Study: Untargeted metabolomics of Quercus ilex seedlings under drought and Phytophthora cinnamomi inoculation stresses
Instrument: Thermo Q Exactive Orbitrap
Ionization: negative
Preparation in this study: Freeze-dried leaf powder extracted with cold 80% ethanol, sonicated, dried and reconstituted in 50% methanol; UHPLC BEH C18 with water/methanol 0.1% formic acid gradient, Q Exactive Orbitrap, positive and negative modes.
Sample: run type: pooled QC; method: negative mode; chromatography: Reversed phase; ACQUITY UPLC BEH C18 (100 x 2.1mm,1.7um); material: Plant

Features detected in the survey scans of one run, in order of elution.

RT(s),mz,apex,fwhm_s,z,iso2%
344,479.2134,1.6e6,5,-,-
344,603.2063,8.8e5,3,1,-
344,879.2142,8.2e5,4,1,-
344,423.1660,3.8e6,2,1,-
344,507.2079,1.2e6,11,1,-
344,621.1588,9.4e5,3,-,-
344,130.9440,3.8e6,8,-,-
344,637.1750,9.5e5,3,1,-
344,451.1033,3.8e6,3,1,6
345,551.1772,4.3e6,3,1,6
345,112.9822,2.3e6,4,-,-
345,489.1608,2.1e6,3,1,-
345,435.2233,5.5e6,3,1,-
345,567.2080,4.2e6,3,1,6
345,475.1819,1.4e6,3,1,-
345,521.2021,1.2e6,3,1,-
345,443.1543,1.1e6,3,1,-
346,375.1657,3.6e6,3,1,-
346,503.2110,2.0e6,3,1,-
346,399.1293,1.3e6,3,1,-
346,166.9936,1.1e6,10,-,-
346,597.2185,3.4e6,3,1,-
346,171.0662,2.0e6,3,1,-
346,467.1168,1.2e6,3,1,-
346,499.1801,1.1e6,3,1,-
346,555.2234,2.7e6,4,1,-
346,501.1611,1.6e6,3,1,-
346,477.0672,1.6e6,3,1,-
346,449.2027,1.3e6,4,1,-
346,447.0902,9.8e5,3,1,-
346,355.1032,9.1e5,3,-,-
346,227.1287,8.0e5,3,-,-
347,505.2075,7.5e6,3,1,-
347,359.1346,5.8e6,3,1,3
347,619.2007,3.4e6,3,1,12
347,603.1848,1.6e6,3,1,-
347,509.1635,1.3e6,3,1,-
347,575.1967,1.2e6,3,1,-
347,154.9735,8.7e5,10,-,-
347,539.1533,7.9e5,3,1,-
347,461.1649,1.0e6,3,1,48
347,365.1813,8.0e6,3,1,3
347,521.1659,6.0e6,3,1,5
347,431.0592,4.8e6,3,1,4
347,317.0663,3.0e6,3,1,-
347,361.0927,2.0e6,3,1,-
347,525.1972,1.3e6,3,1,-
347,403.1607,1.1e6,4,1,-
347,433.1705,1.1e6,5,1,-
348,393.1557,1.7e6,3,1,-
348,635.1589,1.3e6,3,1,28
348,433.1136,7.6e5,3,-,-
348,573.2337,2.4e6,4,1,8
348,495.0934,1.1e6,3,1,-
348,619.2390,1.0e6,6,1,-
348,593.2081,1.0e6,3,1,-
349,895.1208,1.3e6,2,1,16
349,113.9887,7.2e6,3,-,-
349,599.1038,5.4e6,3,1,9
349,401.0486,3.8e6,3,1,-
349,393.1765,2.5e6,4,-,-
349,499.2031,2.2e6,3,1,-
349,515.0437,1.5e6,3,1,-
349,345.1187,1.0e6,3,-,-
349,713.0969,9.2e5,3,1,-
349,575.1191,8.7e5,3,1,-
350,565.1922,2.1e6,3,1,24
350,441.1976,2.0e6,3,1,-
350,569.1870,7.7e5,5,-,-
350,345.0976,1.7e6,3,1,-
350,379.1971,1.0e6,3,1,-
350,437.1662,9.9e5,3,1,-
350,113.9887,7.0e6,1,-,-
350,477.1975,5.9e6,4,1,-
350,517.1917,1.9e6,3,1,-
350,435.0930,1.3e6,3,1,-
350,911.1520,1.2e6,2,1,-
350,651.2484,1.0e6,3,1,-
351,375.1657,7.5e6,3,1,-
351,577.0807,6.6e6,3,1,7
351,531.0751,5.8e6,3,-,-
351,927.1836,1.7e6,3,1,16
351,629.1143,1.1e6,3,1,-
351,483.1869,8.2e5,5,1,-
351,561.0648,3.6e6,3,1,6
351,455.1770,1.2e6,3,1,-
351,339.1420,1.1e6,3,-,-
351,112.9816,2.4e6,11,-,-
352,298.9831,6.9e6,3,1,5
352,765.0941,4.1e6,3,1,14
352,461.0725,4.0e6,3,1,-
352,532.0786,1.3e6,3,-,-
352,581.0235,1.1e6,3,1,-
352,435.2237,1.1e6,3,1,-
352,499.0649,8.6e5,3,1,35
352,481.1138,2.9e6,3,1,7
352,316.9936,2.5e6,3,1,-
352,331.0092,2.2e6,3,1,-
352,603.0049,1.2e6,3,1,-
352,349.0199,9.9e5,3,1,-
352,363.0356,9.0e5,3,1,-
353,623.2190,1.5e6,3,1,-
353,491.1914,1.4e6,3,1,-
353,249.0800,1.2e6,3,-,-
353,451.1642,1.2e6,5,1,-
353,307.1396,1.0e6,3,-,-
353,344.9883,8.5e5,3,-,-
353,629.2198,1.6e6,3,1,-
353,368.9860,1.2e6,4,1,-
353,549.1011,4.9e6,3,1,6
353,501.1614,2.6e6,3,1,-
353,605.1851,1.1e6,4,1,-
353,503.0963,8.8e5,3,1,-
353,533.0846,8.5e5,3,1,-
353,503.1775,8.2e5,14,-,-
353,491.1559,8.1e5,3,1,-
354,435.1083,8.8e6,3,1,5
354,433.1137,2.8e6,3,1,-
354,563.2340,1.3e6,3,1,-
354,539.2134,3.4e6,4,1,-
354,547.1067,1.4e6,3,1,-
354,479.1193,9.0e5,3,-,-
355,595.2604,4.3e6,3,1,7
355,549.1224,3.1e6,3,1,-
355,589.2294,2.3e6,3,1,-
355,465.1977,1.1e6,5,1,-
355,361.1502,4.9e6,3,1,-
355,317.0664,8.7e5,3,1,-
355,523.2392,1.9e6,4,-,-
355,621.2373,1.8e6,3,1,-
355,599.1040,1.7e6,3,1,-
355,671.2555,1.7e6,3,1,-
355,651.2268,9.8e5,3,1,-
355,597.2190,8.3e5,3,1,-
355,561.0856,8.2e5,3,1,-
356,513.1607,1.8e6,3,1,-
356,567.2082,1.4e6,3,1,-
356,601.2291,1.7e6,4,1,11
356,315.0872,1.1e6,7,-,-
356,439.0669,7.6e5,3,1,-
356,625.2137,6.4e6,2,1,9
356,391.1608,5.7e6,3,1,-
356,693.2009,2.1e6,3,1,-
356,461.1066,2.0e6,8,1,-
356,397.1501,1.3e6,3,-,-
356,677.1846,1.3e6,2,1,-
356,511.2401,1.1e6,5,1,-
356,417.1549,8.7e5,2,1,-
356,431.1921,2.7e6,6,1,-
356,499.1797,1.8e6,3,1,-
356,489.1622,1.6e6,2,1,-
356,631.2401,1.5e6,3,1,-
356,136.9913,1.5e6,3,-,-
357,113.9887,7.7e6,7,-,-
357,101.0243,1.1e6,205,-,-
357,547.2012,7.7e5,3,1,104
357,455.1770,6.4e6,3,1,4
357,459.1485,5.9e6,4,1,-
357,593.2085,3.5e6,3,1,44
357,523.1640,2.8e6,3,1,-
357,447.1871,1.4e6,3,1,-
357,661.1957,1.1e6,3,1,23
357,637.2114,9.8e5,3,1,-
357,569.2236,2.8e6,3,1,-
357,507.1868,1.0e6,2,1,-
357,515.1744,8.7e5,3,1,-
357,381.1318,7.8e5,3,-,-
358,130.9440,4.1e6,3,-,-
358,413.1428,4.0e6,3,1,-
358,443.1323,3.3e6,3,1,-
358,481.2068,7.6e5,3,1,-
358,359.1347,8.9e5,3,-,-
358,241.1557,6.0e6,3,1,-
358,527.2342,1.3e6,3,1,35
358,695.5071,1.1e6,3,1,-
358,499.1976,1.1e6,4,1,-
358,639.2054,7.7e5,3,-,-
359,355.1484,8.3e6,3,1,3
359,577.2113,7.6e6,3,1,-
359,131.0712,2.5e6,2,1,-
359,555.2077,2.2e6,3,1,-
359,463.2182,1.9e6,3,1,-
359,561.1954,1.6e6,4,1,-
359,89.0243,1.5e6,152,-,-
359,461.2392,1.2e6,6,1,-
359,627.1384,1.1e6,3,1,-
359,555.1702,1.0e6,3,1,-
359,855.3653,1.0e6,2,1,-
359,545.1794,5.0e6,2,1,-
359,607.1794,4.2e6,3,1,7
359,130.9440,3.7e6,3,-,-
359,611.2553,3.5e6,3,1,9
359,173.0817,2.2e6,3,1,-
359,641.1538,1.9e6,3,1,13
359,607.2209,1.2e6,3,1,-
359,574.2249,8.8e5,3,1,-
359,137.0242,7.4e6,1,-,-
359,577.1897,4.8e6,3,1,-
359,572.1983,1.3e6,3,1,-
360,629.1144,5.3e6,3,1,10
360,461.1641,5.0e6,3,1,4
360,743.1074,1.6e6,3,1,-
360,461.2027,8.9e5,3,-,-
360,441.1763,8.3e5,3,-,-
360,539.2339,1.9e6,4,1,11
360,547.2389,1.2e6,3,1,-
361,713.0966,5.8e6,3,1,11
361,473.1658,1.8e6,5,1,-
361,697.0802,1.5e6,3,1,-
361,621.0857,1.4e6,3,1,-
361,501.0650,1.3e6,3,-,-
361,531.0542,7.7e5,3,-,-
361,547.1786,2.3e6,5,1,10
361,635.0806,1.2e6,3,1,33
361,593.2083,4.3e6,3,1,-
361,391.1608,3.9e6,3,1,-
361,547.0703,2.7e6,3,1,-
361,372.2500,2.6e6,3,1,-
361,563.1952,1.2e6,3,1,-
361,661.1946,1.0e6,3,1,-
361,431.0615,8.3e5,3,-,-
361,569.1619,7.9e5,3,-,-
362,435.2236,2.0e6,7,-,-
362,567.2081,1.8e6,3,1,-
362,440.2375,1.5e6,3,1,-
362,597.0884,1.1e6,3,1,-
362,518.1933,8.6e5,3,-,-
362,403.1143,7.6e5,3,-,-
362,589.2293,2.0e6,3,1,-
362,604.2478,1.4e6,3,-,-
362,649.2496,8.3e5,4,1,-
362,503.2114,8.1e5,5,1,-
362,525.1606,8.9e5,3,1,-
362,165.0555,8.4e5,3,-,-
362,553.2286,7.7e5,3,1,-
362,207.0661,1.4e6,3,1,-
363,603.2446,4.2e6,3,-,-
363,597.2761,3.6e6,3,1,8
363,467.1768,3.1e6,3,1,-
363,361.1501,2.2e6,4,1,-
363,625.2136,1.9e6,2,1,-
363,579.2650,1.1e6,3,1,-
363,471.1659,8.7e5,3,1,-
363,130.9440,4.2e6,3,-,-
363,445.1689,3.7e6,5,1,-
363,505.1696,1.2e6,3,1,-
363,537.1610,9.6e5,3,-,-
363,521.1847,4.2e6,3,1,-
363,583.1665,3.4e6,3,1,-
363,419.1346,2.6e6,3,1,-
363,533.1272,2.5e6,3,1,-
363,499.2023,8.6e5,3,1,-
363,477.1400,7.9e5,3,1,-
363,393.1556,7.8e5,3,-,-
364,497.2240,7.9e5,3,1,-
364,473.1300,2.4e6,3,1,-
365,511.2395,4.5e6,5,1,5
365,378.1848,2.4e6,7,-,-
365,579.2274,1.4e6,5,1,-
365,417.1402,1.1e6,3,1,-
365,423.2963,9.2e5,3,1,-
365,591.1507,4.9e6,3,1,-
365,471.1869,3.3e6,3,1,-
365,539.1743,1.9e6,3,1,-
365,331.1396,8.8e5,3,-,-
366,549.1012,5.6e6,3,1,6
366,131.0712,1.5e6,3,-,-
366,403.1607,1.4e6,3,1,-
366,465.1188,1.3e6,3,1,-
366,525.2187,1.0e6,4,1,-
366,579.1119,8.5e5,3,1,-
366,547.1795,2.0e6,3,1,-
366,173.0817,1.6e6,3,-,-
366,563.1941,1.1e6,3,1,-
366,523.2392,5.1e6,5,1,7
366,517.1900,4.1e6,3,1,-
366,537.2186,1.6e6,3,1,-
366,551.2131,1.4e6,3,1,-
366,585.1777,9.5e5,4,-,-
366,521.1653,8.5e5,3,-,-
367,319.1395,4.4e6,3,1,3
367,431.1921,4.2e6,6,1,-
367,423.1788,9.5e5,3,1,28
367,423.1507,5.2e6,3,1,4
367,447.1871,3.7e6,3,1,-
367,499.1799,3.3e6,5,1,-
367,519.1713,3.2e6,3,1,-
367,547.2392,2.9e6,3,1,-
367,615.2263,1.2e6,3,1,-
367,587.2343,9.1e5,3,1,-
367,587.1589,8.7e5,3,1,-
368,485.1794,1.5e6,3,1,15
368,515.1755,1.1e6,3,1,-
368,637.2112,1.1e6,3,1,-
368,511.1449,9.4e5,3,1,-
368,600.3895,6.6e6,3,1,34
368,678.4054,6.4e6,3,1,8
368,447.0931,4.3e6,3,1,4
368,523.2181,4.1e6,3,1,-
368,226.9783,3.9e6,97,1,-
368,662.3898,2.9e6,3,1,6
368,212.9107,1.5e6,63,-,-
368,696.3640,4.4e6,3,1,14
368,503.1406,2.9e6,3,1,-
368,627.4085,2.1e6,3,1,7
368,682.3483,2.0e6,3,1,15
368,665.0908,1.3e6,3,1,42
369,651.0964,1.7e6,3,1,-
369,727.0913,1.6e6,3,1,12
369,665.2426,9.4e5,4,-,-
369,743.1075,9.0e6,3,1,9
369,635.2533,1.9e6,4,1,-
369,361.1502,1.2e6,7,1,-
369,537.2549,4.5e6,3,1,6
369,643.1300,2.0e6,3,1,8
369,541.1744,1.2e6,3,1,32
369,393.1766,1.2e6,4,1,-
369,601.2299,8.1e5,3,1,-
370,214.1448,2.2e6,3,1,-
370,429.1764,4.9e6,3,1,-
370,521.2026,2.3e6,3,1,-
370,603.2448,2.0e6,3,1,-
370,813.2975,1.7e6,3,1,13
370,635.1957,1.4e6,3,1,-
370,481.1688,1.2e6,3,1,-
370,413.1815,1.4e6,3,1,-
371,649.2501,1.3e6,3,1,-
371,615.2267,9.3e5,3,1,-
371,605.1660,1.4e6,4,1,-
371,449.1092,1.1e6,3,1,-
371,551.2704,1.0e6,3,1,-
371,525.1605,8.2e5,3,1,33
371,465.1189,1.6e6,3,1,-
371,423.2965,9.6e5,3,1,-
371,495.2083,8.7e5,3,1,-
372,441.1976,1.5e6,3,1,-
372,471.1061,8.5e5,3,1,34
372,447.0568,8.8e6,3,1,5
372,541.1348,6.0e6,3,1,8
372,533.1062,1.9e6,3,1,-
372,567.0807,1.4e6,3,1,11
372,445.1690,3.6e6,4,1,-
372,521.0751,1.0e6,3,1,-
372,452.1195,7.8e5,3,-,-
373,130.9440,5.4e6,8,-,-
373,425.1008,3.1e6,3,1,31
373,569.2236,2.4e6,3,1,-
373,403.1144,2.2e6,3,1,-
373,227.0706,2.1e6,3,1,-
373,617.2237,1.8e6,3,1,-
373,639.2054,1.3e6,3,1,-
373,429.1531,1.1e6,3,1,-
373,473.1663,3.7e6,3,-,-
373,457.1115,3.0e6,3,1,-
373,487.1011,2.6e6,3,1,-
373,461.1453,1.8e6,3,1,-
373,421.2806,1.6e6,3,1,-
373,563.2338,9.3e5,5,-,-
373,475.2183,7.6e5,3,-,-
373,343.1395,5.2e6,3,1,-
373,469.1928,2.4e6,3,1,17
373,403.1608,1.9e6,3,1,-
374,113.9887,7.8e6,8,-,-
374,157.0868,1.9e6,3,-,-
374,225.0769,9.8e5,3,-,-
374,521.1657,8.0e5,3,-,-
374,505.0988,5.5e6,3,1,-
374,487.2159,3.5e6,3,1,-
374,501.1433,2.7e6,3,1,-
374,537.1976,2.0e6,3,1,-
374,379.1973,1.4e6,3,1,-
374,461.2390,8.8e5,9,1,-
374,474.1694,8.4e5,3,-,-
374,467.1685,8.7e6,3,1,3
374,130.9440,7.7e6,6,-,-
374,405.1674,7.2e6,3,1,28
374,432.1866,2.0e6,3,1,-
374,507.1870,1.1e6,3,1,-
374,473.2021,1.1e6,3,1,-
374,921.4122,1.0e6,2,1,-
374,487.1277,9.6e5,3,1,-
374,131.9442,8.7e5,20,-,-
374,535.1562,8.4e5,3,-,-
374,514.1138,8.1e5,3,-,-
374,603.1848,3.1e6,3,1,15
374,547.2007,2.3e6,14,1,-
374,541.1846,1.4e6,3,1,36
374,808.5913,9.6e5,3,1,-
374,397.1501,8.9e5,3,1,-
375,619.2004,6.1e6,3,1,-
375,503.1769,5.4e6,3,1,-
375,461.2028,1.8e6,4,1,-
375,585.2175,1.7e6,3,1,-
375,433.1137,1.1e6,4,1,-
375,507.2076,5.5e6,3,1,-
375,203.1288,5.4e6,3,1,-
375,461.1090,8.4e5,3,-,-
375,517.1553,7.7e5,3,-,-
375,497.1664,5.5e6,7,1,-
375,601.2128,2.5e6,3,1,-
